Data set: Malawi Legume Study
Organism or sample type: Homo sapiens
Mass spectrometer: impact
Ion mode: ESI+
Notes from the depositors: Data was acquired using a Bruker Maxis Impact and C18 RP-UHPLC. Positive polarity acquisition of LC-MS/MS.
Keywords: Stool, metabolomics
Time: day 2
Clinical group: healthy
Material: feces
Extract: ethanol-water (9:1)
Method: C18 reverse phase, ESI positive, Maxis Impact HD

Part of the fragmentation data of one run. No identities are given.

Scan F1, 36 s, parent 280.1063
strong (>30%): 116.077 133.035 136.080 150.062
medium (5-30%): 84.049 91.060 104.056 106.048 120.089 130.053 132.049 151.072 152.057 160.043 168.069 182.081 216.075 217.066 223.088 260.157 264.127 280.107

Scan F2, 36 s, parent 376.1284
strong (>30%): 178.055 179.037 358.112
medium (5-30%): 122.065 134.047 134.062 137.038 150.059 151.044 180.041 182.047 196.059 234.132 238.074 239.057 249.037 252.100 276.128 280.088 340.108 341.107 358.072

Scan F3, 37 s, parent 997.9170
strong (>30%): 204.088
medium (5-30%): 138.060 186.078 205.089 221.159 366.138 377.168 432.220 474.573 481.169 517.835 524.303 538.711 576.917 588.229 617.528 622.020 675.073 734.261 814.910 849.633 850.504

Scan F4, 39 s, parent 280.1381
strong (>30%): 116.075 136.079
medium (5-30%): 84.050 104.057 117.078 121.068 130.053 137.082 150.061 216.071 262.104 280.139
weak (<5%): 133.033 135.032 182.090 235.149 262.084

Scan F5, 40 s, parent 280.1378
strong (>30%): 116.074 136.080
medium (5-30%): 84.049 104.058 119.054 133.035 137.085 150.063 152.055 280.139
weak (<5%): 91.058 117.079 118.082 130.050 133.014 151.062 246.003 264.126

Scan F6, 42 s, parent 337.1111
strong (>30%): 337.108
medium (5-30%): 98.979 120.085 131.053 135.018 137.060 178.984 201.035 232.105 237.978 301.053 309.024 313.215 331.209 335.091
weak (<5%): 136.096 138.056 213.025 317.038 321.012 327.216 329.209

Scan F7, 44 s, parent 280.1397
strong (>30%): 116.075 136.080 150.062
medium (5-30%): 119.053 137.084 280.141
weak (<5%): 104.058 120.055 133.035 147.050 167.151 170.074 174.088 204.084 216.070 235.125 262.111

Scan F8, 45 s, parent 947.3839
strong (>30%): 204.089
medium (5-30%): 84.050 126.058 138.060 168.067 205.086 304.794 366.140 372.954 385.129 431.166 452.814 533.451 546.430 597.064 599.817 618.038 686.588 734.913 763.980 799.073 805.748

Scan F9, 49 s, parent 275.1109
strong (>30%): 114.041 132.051 257.096 275.107
medium (5-30%): 97.016 102.141 115.046 116.078 121.048 128.106 133.056 149.012 160.075 170.089 174.965 187.016 225.063 234.952 241.934 252.987 258.103 259.095

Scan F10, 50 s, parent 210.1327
strong (>30%): 210.131
medium (5-30%): 105.037 125.006 144.994 153.020 168.081 180.072 181.082 181.927 193.095 203.161 203.940

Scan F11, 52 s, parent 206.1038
strong (>30%): 146.063 188.073
medium (5-30%): 118.069 132.085 143.077 144.084 159.095 189.077
weak (<5%): 142.071 160.097

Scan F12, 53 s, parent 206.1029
strong (>30%): 146.063 188.073
medium (5-30%): 118.069 132.084 144.085 159.096 170.066 189.076
weak (<5%): 143.075 147.067

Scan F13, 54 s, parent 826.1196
strong (>30%): 205.099 622.029
medium (5-30%): 146.062 159.093 188.074 203.053 206.101 331.957 540.004 623.031
weak (<5%): 290.933 359.827 385.007 391.977 413.982 477.997 624.036 624.199 648.963

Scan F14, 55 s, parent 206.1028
strong (>30%): 188.073
medium (5-30%): 118.069 132.085 144.085 146.064 159.095 189.076

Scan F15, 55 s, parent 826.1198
strong (>30%): 622.028
medium (5-30%): 146.065 188.073 205.099 206.108 290.926 416.963 623.029 644.004
weak (<5%): 189.076 413.975 415.984 416.738 457.988 476.006 477.983 539.999 558.021 600.597 624.039 625.040

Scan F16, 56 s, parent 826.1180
strong (>30%): 205.100 622.030
medium (5-30%): 188.073 623.030
weak (<5%): 115.060 146.063 189.076 206.102 475.994 540.004 621.926

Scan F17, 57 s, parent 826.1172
strong (>30%): 622.029
medium (5-30%): 146.063 188.073 205.100 623.042
weak (<5%): 206.101 413.979 540.001 621.942

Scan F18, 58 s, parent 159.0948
strong (>30%): 125.005 159.094
medium (5-30%): 86.102 90.954 107.000 113.969 114.090 116.980 117.062 118.093 124.974 128.905 132.085 135.973 138.024 142.071 146.964 153.958
weak (<5%): 97.008 114.974 130.076 135.948

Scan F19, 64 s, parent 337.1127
strong (>30%): 86.105 111.087 112.090 114.040 122.030 140.030 149.183 188.060 201.126 203.044 204.891 215.047 245.116 256.970 259.909 269.046 278.872 286.897 308.982 320.149 332.216 334.995

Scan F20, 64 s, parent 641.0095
strong (>30%): 97.032 126.055 214.057 261.030 264.063 309.236 380.107 380.962 397.947 432.517 451.682 453.998 467.398 471.651 512.870 522.610 543.601 545.962 562.017 577.160 602.035 622.898

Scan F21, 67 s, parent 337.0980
strong (>30%): 84.968 129.102 130.088 142.959 148.979 149.135 182.085 210.004 237.122 259.991 304.254 304.737 304.853 315.970 319.171 320.206 331.212 335.124 335.220

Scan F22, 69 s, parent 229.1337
strong (>30%): 86.101 116.074
weak (<5%): 117.078

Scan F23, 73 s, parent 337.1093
strong (>30%): 337.104
medium (5-30%): 147.078 176.120 185.009 211.050 223.146 237.950 241.050 242.950 256.858 309.911 311.020 312.166 313.208 331.211 332.140 334.218 335.144 335.170
weak (<5%): 309.138

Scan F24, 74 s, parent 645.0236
strong (>30%): 153.972 189.044 243.986 252.911 274.854 285.942 317.943 349.006 362.970 407.060 408.393 414.038 424.944 456.144 488.363 497.283 527.412 552.045 559.975 585.227 604.855 643.000

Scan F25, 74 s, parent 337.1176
strong (>30%): 83.067 115.052 121.071 149.057 157.098 159.052 199.066 239.100 252.912 255.873 276.858 319.198 329.021 331.209 332.222 335.208

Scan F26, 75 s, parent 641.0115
strong (>30%): 195.084 361.868 419.905 471.397 476.021 479.523 497.009 540.018 547.103 556.637 599.982 641.010
medium (5-30%): 229.000 244.938 244.967 337.184 388.902 425.136 477.963 509.519 554.824 602.033

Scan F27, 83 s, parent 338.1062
strong (>30%): 166.023 231.088 248.007 293.271 309.890 313.207 313.909 331.219 338.108
medium (5-30%): 105.037 177.065 186.997 205.014 206.049 213.040 251.904 271.046 274.825 295.196 311.183 319.197 332.224

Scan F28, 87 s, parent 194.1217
strong (>30%): 135.048 194.119
medium (5-30%): 152.987 157.074 165.051 171.017 180.912 183.030 189.006
weak (<5%): 142.980 164.993

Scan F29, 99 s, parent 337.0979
strong (>30%): 110.063 130.126 143.119 145.052 149.068 187.069 191.969 195.007 214.962 216.979 218.043 242.884 250.922 266.955 272.956 273.028 282.022 306.155 312.193 319.100 335.170 335.265

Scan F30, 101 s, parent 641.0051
strong (>30%): 126.058 198.960 247.930 292.104 302.979 317.851 318.976 344.907 354.819 373.229 377.865 384.197 405.044 426.462 532.638 538.730 544.237 548.151 570.226 577.898 594.261 602.021

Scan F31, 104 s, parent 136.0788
strong (>30%): 136.081
medium (5-30%): 82.022 97.033 105.038 110.105 124.986 125.047

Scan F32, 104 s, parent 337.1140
strong (>30%): 97.105 99.989 144.068 173.101 178.935 189.073 209.086 220.866 248.804 251.944 261.013 292.957 295.204 302.083 305.976 321.202 331.218

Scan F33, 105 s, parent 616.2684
strong (>30%): 204.093 227.929 243.947 244.927 245.941 247.931 254.927 269.939 274.933 287.947 289.946 290.928 329.956 331.955 373.960 393.968 455.986 475.992 477.991 540.005
medium (5-30%): 241.944 413.983

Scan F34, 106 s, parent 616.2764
strong (>30%): 185.952 212.915 243.942 245.939 246.924 247.933 254.930 267.942 269.941 274.934 289.944 292.927 309.953 329.959 331.960 349.968 351.960 373.964 393.974 475.987 477.993 540.001

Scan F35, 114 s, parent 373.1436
strong (>30%): 373.144
medium (5-30%): 146.972 158.048 171.099 189.962 200.097 203.145 212.881 222.941 224.942 246.023 247.022 248.912 270.957 291.071 303.017 311.936 315.120 322.935 326.984 354.703 355.145

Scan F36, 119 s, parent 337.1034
strong (>30%): 337.104
medium (5-30%): 114.914 165.076 170.997 176.072 178.103 184.073 199.184 204.036 220.961 262.996 283.167 309.060 317.183 331.214
weak (<5%): 84.965 232.926

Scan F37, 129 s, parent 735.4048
strong (>30%): 169.098 274.142 371.192 735.410
medium (5-30%): 141.108 169.140 170.101 210.011 266.151 266.193 292.102 337.222 372.198 374.208 455.023 462.279 472.519 531.179 531.365 583.909 637.244 681.246

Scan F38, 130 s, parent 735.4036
strong (>30%): 371.193 735.411
medium (5-30%): 126.061 141.107 167.126 169.100 186.078 195.117 204.083 266.153 266.196 274.141 337.226 365.222 567.320 621.977
weak (<5%): 79.055 274.093 353.175 445.165 446.033 601.691

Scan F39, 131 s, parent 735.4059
strong (>30%): 371.194 735.411
medium (5-30%): 126.025 142.111 169.102 169.137 187.199 195.112 198.133 204.092 266.156 266.185 267.154 274.143 275.143 294.186 337.216 366.170 372.198 562.842 605.407 616.151

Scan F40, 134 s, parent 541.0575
strong (>30%): 156.015 271.033
medium (5-30%): 110.075 272.032 273.031 364.693
weak (<5%): 204.100 335.306 337.871 339.173 345.357 360.778 363.013 372.450 380.059 461.046 523.097

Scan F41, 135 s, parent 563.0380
strong (>30%): 293.015
medium (5-30%): 292.977 294.017 295.013 311.022 385.212
weak (<5%): 85.031 154.100 165.189 186.080 204.091 207.020 271.037 294.193 332.974 363.006 408.923 411.290 430.697 455.431 531.045 552.515

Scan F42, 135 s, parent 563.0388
strong (>30%): 293.013
medium (5-30%): 75.032 110.062 136.076 195.036 204.089 217.125 271.032 274.146 288.338 294.020 311.019 364.013 376.997 391.993 414.025 439.521 441.160 452.021 477.082 521.207 540.600

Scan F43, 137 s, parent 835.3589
strong (>30%): 138.060 204.088 407.167
medium (5-30%): 126.058 168.070 252.975 284.120 294.112 382.788 395.141 438.795 448.836 457.730 506.590 532.256 536.453 541.237 569.329 614.994 624.309 632.814 774.330

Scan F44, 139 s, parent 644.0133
strong (>30%): 644.008
medium (5-30%): 167.081 179.004 238.965 245.946 292.122 329.101 357.052 364.953 409.273 488.728 509.929 511.207 534.765 540.625 572.770 575.430 602.016 602.956 622.029 633.473 641.027

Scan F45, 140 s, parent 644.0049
strong (>30%): 644.009
medium (5-30%): 166.059 204.091 288.925 339.097 374.042 381.682 404.822 412.492 435.084 474.923 493.532 507.494 508.693 544.167 575.577 609.018 622.047 632.188 641.013 641.499 642.248

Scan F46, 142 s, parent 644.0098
strong (>30%): 644.009
medium (5-30%): 141.111 157.100 230.123 277.699 342.158 376.925 382.051 393.149 393.652 413.021 447.140 484.241 520.749 534.204 548.029 549.170 610.890 622.044 639.988 641.016 641.501

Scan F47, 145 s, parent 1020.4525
strong (>30%): 213.126 671.315 1020.450
medium (5-30%): 100.890 130.070 155.084 156.085 169.079 186.076 204.092 214.130 273.135 284.101 301.127 371.200 504.206 605.259 625.676 672.310 874.403 875.387 876.395

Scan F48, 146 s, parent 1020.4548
strong (>30%): 213.125 1020.454
medium (5-30%): 126.058 159.096 169.078 204.091 214.131 270.144 273.134 299.120 301.128 371.190 460.214 504.212 524.219 559.445 662.276 671.319 781.355 874.392 875.375 875.411

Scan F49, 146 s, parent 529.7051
strong (>30%): 456.672 457.170 529.704
medium (5-30%): 126.061 157.136 203.983 211.145 218.032 241.056 295.102 297.146 313.102 341.739 356.082 368.138 388.158 396.651 405.142 439.909 447.666 496.467 528.197

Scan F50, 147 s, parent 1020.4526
strong (>30%): 213.126 1020.455
medium (5-30%): 155.085 168.072 186.076 270.139 273.138 277.124 284.103 441.193 459.196 466.920 662.279 671.308 672.336 754.352 808.342 874.399 875.393 876.397 988.394
weak (<5%): 425.149

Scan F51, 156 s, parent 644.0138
strong (>30%): 644.012
medium (5-30%): 87.105 204.086 217.082 402.704 412.069 424.052 434.224 441.085 452.432 456.855 467.112 517.205 539.180 552.542 564.210 587.104 601.362 602.026 631.163 641.002 642.275

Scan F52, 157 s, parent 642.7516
strong (>30%): 75.055 172.023 173.058 213.124 288.932 321.102 331.982 364.071 373.012 412.152 429.894 439.718 443.167 447.394 458.898 472.035 483.006 522.134 569.719 583.143 598.893 641.003

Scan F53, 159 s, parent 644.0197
strong (>30%): 644.011
medium (5-30%): 204.096 286.055 328.054 374.386 380.063 434.927 496.281 498.186 509.380 521.209 527.683 531.516 544.731 561.205 570.220 570.712 587.542 602.030 641.000 642.189 642.350

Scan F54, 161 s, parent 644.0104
strong (>30%): 644.010
medium (5-30%): 130.067 131.118 136.063 163.004 219.064 230.117 241.188 245.933 256.009 268.955 280.080 312.050 382.074 395.769 466.388 475.687 497.503 500.550 513.149 602.020 640.993

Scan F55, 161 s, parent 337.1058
strong (>30%): 337.102
medium (5-30%): 88.041 109.102 111.977 131.087 134.029 169.949 196.054 201.111 240.006 241.037 251.086 257.177 258.947 259.051 272.082 277.100 282.251 283.937 287.126 317.997 331.217

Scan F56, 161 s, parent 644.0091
strong (>30%): 644.012
medium (5-30%): 88.043 130.068 172.116 234.128 291.939 357.222 359.792 371.986 407.073 431.663 452.907 479.988 488.154 507.573 527.430 548.260 559.578 561.009 570.217 617.962 640.991

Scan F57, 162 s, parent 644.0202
strong (>30%): 209.111 299.100 407.232 435.102 464.134 467.490 475.698 476.481 479.655 491.356 499.722 500.955 515.603 533.017 538.565 562.558 577.699 579.485 622.027 628.930 640.880 641.000

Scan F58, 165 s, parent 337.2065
strong (>30%): 120.084 129.100 148.986 159.097 166.093 170.008 170.067 176.992 177.099 182.092 189.110 223.102 227.079 247.131 252.068 267.084 278.117 280.961 293.162 295.095 313.201 314.115

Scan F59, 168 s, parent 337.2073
strong (>30%): 129.109 143.124 147.999 157.131 158.140 159.048 159.094 171.116 180.846 241.108 251.137 283.005 288.841 301.688 313.224 331.226 335.137
medium (5-30%): 146.012 230.952 245.152 291.857 321.086

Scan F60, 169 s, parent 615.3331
strong (>30%): 613.339
medium (5-30%): 169.120 185.095 212.916 225.940 238.072 261.975 265.877 358.369 387.223 396.398 433.079 456.153 466.042 505.217 526.445 539.532 553.257 561.144 561.173 581.629 615.340

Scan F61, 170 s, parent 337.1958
strong (>30%): 120.085 143.125 275.975 296.148 312.935
medium (5-30%): 86.120 129.102 157.136 159.095 171.117 175.028 217.061 254.961 256.118 258.120 260.939 261.150 263.143 278.111 304.057 313.899 314.048

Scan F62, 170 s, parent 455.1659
strong (>30%): 332.099
medium (5-30%): 133.010 151.987 154.946 165.076 203.089 228.080 229.150 284.084 297.064 314.094 320.906 329.961 333.098 336.131 338.197 338.993 346.211 405.909 416.005 418.123 434.258

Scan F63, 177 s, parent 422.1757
strong (>30%): 180.106 301.154
medium (5-30%): 88.124 122.065 135.088 169.096 181.105 203.081 210.062 222.125 272.121 293.900 299.135 300.968 302.166 302.960 313.214 331.216 368.164 384.290 386.067 396.864
